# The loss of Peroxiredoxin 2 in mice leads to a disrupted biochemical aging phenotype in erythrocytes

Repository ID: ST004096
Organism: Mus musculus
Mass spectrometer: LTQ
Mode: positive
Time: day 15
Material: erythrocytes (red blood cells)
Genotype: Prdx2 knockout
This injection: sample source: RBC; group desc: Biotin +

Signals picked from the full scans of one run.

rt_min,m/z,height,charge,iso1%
4.82,718.4,4.0e5,-,-
4.82,727.3,3.4e5,1,59
4.82,726.2,3.3e5,-,-
4.82,601.0,3.0e5,-,-
4.82,710.6,2.9e5,-,-
4.82,605.5,2.5e5,1,35
4.82,598.1,2.2e5,-,-
4.82,614.4,1.9e5,-,-
4.82,714.0,1.8e5,1,71
4.82,591.5,1.6e5,-,-
4.82,703.8,1.4e5,1,44
4.82,892.2,1.3e5,-,-
4.82,707.2,1.2e5,-,-
4.82,712.6,1.1e5,-,-
4.82,592.5,1.1e5,-,-
4.82,604.2,1.0e5,-,-
4.82,904.3,9.6e4,1,29
4.82,903.3,9.3e4,-,-
4.83,609.1,4.4e5,-,-
4.83,735.1,3.9e5,1,63
4.83,737.0,2.6e5,1,48
4.83,620.4,1.9e5,-,-
4.83,612.6,1.7e5,-,-
4.83,722.8,1.6e5,-,-
4.83,611.3,1.5e5,-,-
4.83,724.6,1.1e5,-,-
4.83,721.3,1.1e5,-,-
4.83,914.3,1.1e5,-,-
4.83,716.1,1.1e5,-,-
4.83,596.9,1.0e5,-,-
4.83,749.5,1.0e5,-,-
4.83,729.7,1.0e5,1,56
4.83,623.1,6.2e5,1,62
4.83,744.0,4.9e5,1,54
4.83,624.8,2.9e5,1,46
4.83,754.6,2.7e5,-,-
4.83,745.8,2.0e5,1,22
4.83,627.6,2.0e5,-,-
4.83,632.1,1.9e5,-,-
4.83,740.6,1.5e5,-,-
4.83,621.6,1.3e5,-,-
4.83,613.3,1.1e5,-,-
4.83,733.3,1.0e5,-,-
4.83,738.9,9.8e4,-,-
4.84,637.7,6.5e5,1,51
4.84,630.3,5.5e5,1,66
4.84,645.0,4.7e5,-,-
4.84,645.8,3.9e5,1,53
4.84,770.5,3.7e5,1,47
4.84,761.7,3.5e5,-,-
4.84,753.6,3.1e5,-,-
4.84,771.2,2.7e5,1,54
4.84,752.7,2.7e5,-,-
4.84,763.2,2.0e5,-,-
4.84,762.4,1.7e5,-,-
4.84,627.1,1.6e5,-,-
4.84,549.3,1.5e5,-,-
4.84,636.4,1.5e5,-,-
4.84,640.8,1.2e5,-,-
4.84,629.1,1.2e5,-,-
4.84,642.0,1.1e5,-,-
4.84,757.9,1.1e5,-,-
4.84,550.2,1.0e5,-,-
4.84,544.1,1.0e5,-,-
4.84,759.9,9.9e4,-,-
4.84,747.9,9.9e4,-,-
4.84,948.5,9.8e4,-,-
4.84,766.7,9.4e4,-,-
4.84,769.7,9.1e4,-,-
4.85,652.2,3.0e5,-,-
4.85,646.3,3.0e5,1,25
4.85,653.9,2.7e5,-,-
4.85,639.4,2.6e5,-,-
4.85,779.2,2.5e5,-,-
4.85,643.8,2.0e5,-,-
4.85,561.9,1.8e5,-,-
4.85,657.7,1.6e5,1,60
4.85,568.1,1.5e5,-,-
4.85,781.2,1.4e5,1,34
4.85,649.5,1.1e5,-,-
4.85,556.6,1.0e5,-,-
4.85,660.7,3.4e5,1,32
4.85,659.8,3.3e5,-,-
4.85,796.7,2.6e5,1,44
4.85,675.0,2.5e5,1,67
4.85,574.5,2.4e5,-,-
4.85,674.3,2.3e5,-,-
4.85,667.9,2.1e5,-,-
4.85,568.9,2.0e5,-,-
4.85,668.8,1.9e5,-,-
4.85,656.8,1.8e5,-,-
4.85,806.3,1.7e5,1,62
4.85,575.6,1.6e5,-,-
4.85,665.7,1.5e5,-,-
4.85,563.3,1.4e5,-,-
4.85,562.3,1.4e5,-,-
4.85,671.4,1.1e5,-,-
4.86,689.0,3.1e5,-,-
4.86,667.0,2.8e5,-,-
4.86,587.9,2.6e5,-,-
4.86,593.9,2.4e5,1,61
4.86,681.6,2.4e5,-,-
4.86,682.6,2.1e5,1,31
4.86,586.9,2.1e5,-,-
4.86,814.5,1.9e5,1,45
4.86,575.0,1.7e5,-,-
4.86,668.4,1.7e5,-,-
4.86,805.4,1.7e5,-,-
4.86,580.5,1.6e5,-,-
4.86,697.2,1.6e5,1,61
4.86,810.9,1.3e5,1,56
4.86,686.1,1.2e5,-,-
4.86,823.2,1.2e5,-,-
4.86,600.0,1.0e5,-,-
4.86,691.0,9.2e4,1,54
4.87,599.4,1.6e5,-,-
4.87,703.6,1.5e5,-,-
4.87,606.6,1.4e5,-,-
4.87,605.9,1.4e5,-,-
4.87,618.4,1.2e5,-,-
4.88,290.3,2.5e5,1,22
4.90,186.2,6.2e5,1,16
4.90,418.1,1.2e5,-,-
4.92,225.2,1.4e5,-,-
4.94,288.3,3.1e5,1,18
4.94,344.3,1.1e5,-,-
4.94,304.3,9.3e4,-,-
4.95,547.4,1.4e5,1,31
4.95,591.4,1.3e5,1,27
4.95,811.0,1.2e5,1,40
4.97,347.0,1.7e5,1,36
4.97,346.0,1.5e5,-,-
4.97,394.4,1.0e5,-,-
5.03,248.0,2.1e5,1,20
5.04,332.3,1.7e5,1,34
5.04,231.0,1.3e5,-,-
5.05,292.0,7.6e5,1,16
5.05,297.2,2.7e5,1,24
5.05,316.4,2.4e5,1,20
5.05,372.3,9.2e4,-,-
5.06,263.9,2.3e5,1,18
5.06,810.9,1.7e5,1,61
5.07,300.2,4.7e5,1,25
5.07,232.0,3.2e5,1,17
5.07,269.2,1.5e5,-,-
5.07,215.1,1.5e5,-,-
5.07,412.2,1.1e5,-,-
5.08,286.0,1.6e5,1,22
5.08,234.0,1.3e5,1,24
5.08,291.2,1.2e5,-,-
5.08,254.1,1.1e5,-,-
5.09,302.3,9.5e5,1,22
5.09,431.9,3.1e6,1,25
5.09,437.2,5.1e5,1,33
5.09,474.0,2.9e5,1,33
5.09,446.1,1.4e5,-,-
5.11,217.1,1.2e5,-,-
5.11,239.1,1.1e5,-,-
5.11,400.4,1.1e6,1,29
5.11,330.1,9.2e4,-,-
5.12,426.4,5.1e5,1,35
5.12,419.1,2.9e5,-,-
5.12,416.1,1.8e5,-,-
5.12,440.3,9.1e4,-,-
5.12,422.2,9.0e4,-,-
5.12,417.3,3.1e5,-,-
5.12,418.4,1.5e5,-,-
5.14,261.9,4.1e6,1,14
5.14,245.0,1.6e6,-,-
5.14,267.2,1.0e6,1,12
5.14,316.1,1.2e5,-,-
5.14,362.2,1.1e5,-,-
5.14,216.1,9.1e4,-,-
5.16,428.4,5.8e5,1,27
5.16,811.1,3.9e5,1,28
5.16,826.6,1.8e5,1,30
5.16,676.8,1.5e5,1,28
5.16,541.8,1.2e5,-,-
5.16,412.0,1.1e5,-,-
5.16,319.3,9.6e4,-,-
5.16,246.0,4.9e6,1,14
5.16,277.8,3.8e6,1,12
5.16,229.1,1.7e6,1,16
5.16,283.2,1.3e6,1,16
5.16,276.9,4.8e5,-,-
5.16,251.2,4.1e5,1,20
5.16,762.3,3.4e5,1,49
5.16,537.3,1.7e5,-,-
5.16,260.0,1.4e5,-,-
5.16,510.8,1.3e5,-,-
5.16,700.7,9.6e4,1,32
5.17,794.3,1.2e5,1,48
5.18,732.3,2.4e5,1,37
5.18,354.2,1.1e7,1,20
5.18,359.3,6.1e6,1,18
5.18,336.8,6.7e5,1,21
5.18,375.3,2.4e5,-,-
5.19,389.3,1.6e5,1,36
5.20,324.4,2.5e7,1,22
5.20,647.1,3.2e6,1,37
5.20,323.6,3.0e6,-,-
5.20,346.3,2.0e6,1,24
5.20,669.3,1.4e6,1,48
5.20,746.3,1.1e6,1,51
5.20,646.2,1.0e6,-,-
5.20,377.4,3.9e5,-,-
5.20,384.1,2.0e5,-,-
5.20,778.9,1.3e5,1,29
5.20,750.3,1.2e5,-,-
5.20,792.3,1.1e5,-,-
5.20,667.5,1.0e5,-,-
5.20,340.9,4.5e5,1,13
5.20,322.4,3.8e5,-,-
5.20,668.4,3.5e5,-,-
5.20,376.4,2.1e5,-,-
5.20,345.3,2.0e5,-,-
5.20,991.7,1.9e5,-,-
5.20,645.3,1.5e5,-,-
5.20,990.8,1.4e5,-,-
5.20,739.8,1.2e5,1,16
5.20,340.2,1.0e5,-,-
5.21,382.9,3.0e5,-,-
5.21,321.3,1.2e5,-,-
5.22,760.3,1.7e5,-,-
5.22,276.0,1.3e5,-,-
5.22,320.2,1.1e5,-,-
5.22,426.2,1.1e5,-,-
5.23,278.1,1.3e5,-,-
5.24,367.3,1.3e5,-,-
5.24,260.1,3.9e5,1,18
5.24,243.2,1.7e5,-,-
5.24,297.3,1.5e5,1,22
5.24,292.0,1.3e5,-,-
5.24,258.1,1.1e5,-,-
5.24,358.1,1.0e5,-,-
5.24,259.3,9.4e4,-,-
5.25,774.4,2.1e5,1,56
5.25,435.8,1.7e5,-,-
5.25,394.5,1.3e5,-,-
5.25,445.4,1.3e5,-,-
5.25,439.9,1.2e5,-,-
5.26,423.1,3.2e5,1,33
5.26,863.1,2.3e5,1,53
5.26,272.1,1.3e5,-,-
5.26,439.1,1.1e5,-,-
5.26,368.3,9.5e4,1,40
5.26,862.3,8.9e4,-,-
5.27,435.4,3.8e5,1,21
5.27,434.3,1.6e5,-,-
5.28,419.1,9.5e5,1,31
5.28,329.8,7.1e5,1,25
5.28,313.0,2.3e5,1,24
5.28,329.3,2.0e5,-,-
5.28,322.3,2.0e5,-,-
5.28,335.2,1.9e5,-,-
5.28,372.0,1.4e5,1,36
5.28,748.1,1.0e5,-,-
5.28,336.4,9.9e4,-,-
5.28,859.0,3.8e5,1,44
5.28,441.3,2.8e5,1,38
5.28,477.9,1.9e5,1,37
5.28,273.1,1.4e5,-,-
5.28,751.3,9.2e4,-,-
5.29,853.4,3.2e5,-,-
5.29,434.9,2.7e5,-,-
5.29,338.0,2.1e5,-,-
5.29,290.1,1.7e5,-,-
5.29,418.5,1.5e5,-,-
5.29,858.2,1.3e5,-,-
5.29,295.4,1.3e5,-,-
5.29,712.6,9.7e4,-,-
5.30,279.0,8.8e5,1,18
5.30,301.2,1.8e5,-,-
5.30,718.8,1.5e5,-,-
5.30,852.5,9.7e4,-,-
5.30,835.1,1.3e5,-,-
5.31,274.0,7.4e5,1,18
5.31,257.1,2.5e5,-,-
5.31,399.1,2.4e5,-,-
5.31,311.3,1.9e5,1,32
5.31,305.5,1.9e5,-,-
5.31,386.2,1.3e5,-,-
5.31,306.2,1.2e5,-,-
5.31,421.2,1.1e5,-,-
5.32,200.2,1.2e5,-,-
5.33,811.0,1.2e5,-,-
5.34,376.0,1.7e5,-,-
5.35,400.1,7.0e5,1,39
5.35,405.3,2.1e5,1,37
5.35,290.1,1.7e5,-,-
5.36,410.3,8.9e4,-,-
5.36,396.1,9.2e5,1,29
5.37,380.1,1.7e5,-,-
5.37,344.1,1.2e5,-,-
5.38,304.1,2.7e5,-,-
5.38,302.0,1.9e5,-,-
5.38,525.4,1.8e5,-,-
5.38,768.4,1.1e5,-,-
5.38,288.1,1.0e5,-,-
5.38,551.7,9.9e4,-,-
5.38,385.3,9.1e4,-,-
5.38,458.2,9.0e4,-,-
5.38,520.1,5.6e5,1,28
5.38,330.0,1.2e5,-,-
5.40,214.3,2.9e5,1,20
5.40,814.5,9.7e4,-,-
5.40,414.2,9.0e4,-,-
5.41,352.0,3.1e5,-,-
5.42,472.1,5.0e5,1,35
5.42,380.1,4.4e5,1,24
5.42,400.1,1.5e5,-,-
5.42,477.5,1.4e5,-,-
5.43,526.1,1.5e6,1,25
5.43,548.3,2.3e5,1,31
5.44,812.5,5.2e5,1,53
5.44,470.2,2.8e5,-,-
5.44,544.2,2.4e5,1,29
5.44,302.1,9.8e4,-,-
5.44,502.1,1.8e6,1,29
5.44,524.2,2.8e5,-,-
5.44,456.2,1.1e5,1,34
5.44,450.1,1.1e5,-,-
5.45,426.0,4.5e5,1,34
5.45,520.3,3.4e5,-,-
5.45,478.1,1.7e5,1,35
5.45,542.3,1.1e5,1,54
5.45,554.2,9.8e4,1,37
5.46,722.3,1.3e5,1,43
5.46,411.2,1.1e5,-,-
5.46,637.3,8.9e4,-,-
5.46,414.1,9.2e5,1,23
5.46,102.2,4.7e5,-,-
5.46,634.5,2.1e5,1,38
5.46,678.4,1.2e5,1,52
5.46,323.3,1.2e5,-,-
5.46,400.0,1.0e5,-,-
5.47,458.3,6.2e5,1,29
5.47,382.2,3.4e5,1,20
5.47,528.1,3.3e5,1,31
5.47,463.4,2.9e5,1,34
5.47,546.3,2.3e5,1,41
5.47,318.1,2.2e5,1,27
5.47,590.3,2.1e5,1,50
5.47,530.2,1.7e5,1,42
5.47,551.4,1.3e5,1,57
5.47,431.3,1.1e5,1,43
5.47,835.5,1.1e5,-,-
5.48,419.2,3.7e5,-,-
5.48,507.4,1.9e5,1,26
5.48,828.6,1.7e5,1,59
5.48,330.2,1.3e5,-,-
5.48,425.3,1.0e5,-,-
5.48,511.8,9.7e4,1,34
5.48,307.0,1.3e6,1,21
5.48,470.2,8.0e5,1,29
5.48,365.8,4.4e5,1,23
5.48,329.3,3.3e5,-,-
5.48,636.2,1.7e5,-,-
5.48,370.2,1.3e5,-,-
5.49,475.3,1.4e5,-,-
5.49,469.4,1.0e5,-,-
5.49,411.4,1.0e5,-,-
5.49,504.2,1.3e5,1,33
5.49,746.5,8.9e4,1,64
5.50,391.1,1.2e5,-,-
5.50,302.1,9.6e4,-,-
5.50,394.4,9.4e4,-,-
5.51,320.1,9.6e4,-,-
5.51,428.1,6.9e5,1,32
5.51,496.3,4.9e5,1,20
5.51,362.0,4.0e5,1,23
5.51,420.1,2.1e5,1,23
5.51,433.4,1.7e5,1,43
5.51,518.4,1.5e5,1,32
5.51,367.3,1.1e5,-,-
5.51,472.2,1.0e5,-,-
5.52,454.1,2.6e5,1,33
5.52,427.4,1.6e5,-,-
5.53,361.5,1.6e5,-,-
5.53,345.0,1.1e5,-,-
5.53,484.1,1.0e5,1,34
5.54,530.2,8.4e5,1,33
5.54,480.2,6.2e5,1,27
5.54,552.3,1.5e5,1,37
5.54,332.1,1.4e5,-,-
5.54,502.3,1.3e5,-,-
5.54,522.4,1.3e5,1,33
5.54,544.3,1.0e5,-,-
5.54,679.9,9.4e4,-,-
5.55,756.5,2.2e6,1,46
5.55,464.1,4.2e5,1,30
5.55,834.5,2.0e5,-,-
5.55,832.4,1.2e5,1,48
5.55,768.0,1.1e5,-,-
5.55,856.5,9.7e4,1,55
5.55,469.4,9.1e4,-,-
5.55,496.4,4.6e5,1,23
5.55,356.2,1.1e5,-,-
5.55,518.4,1.0e5,-,-
5.55,340.2,9.6e4,-,-
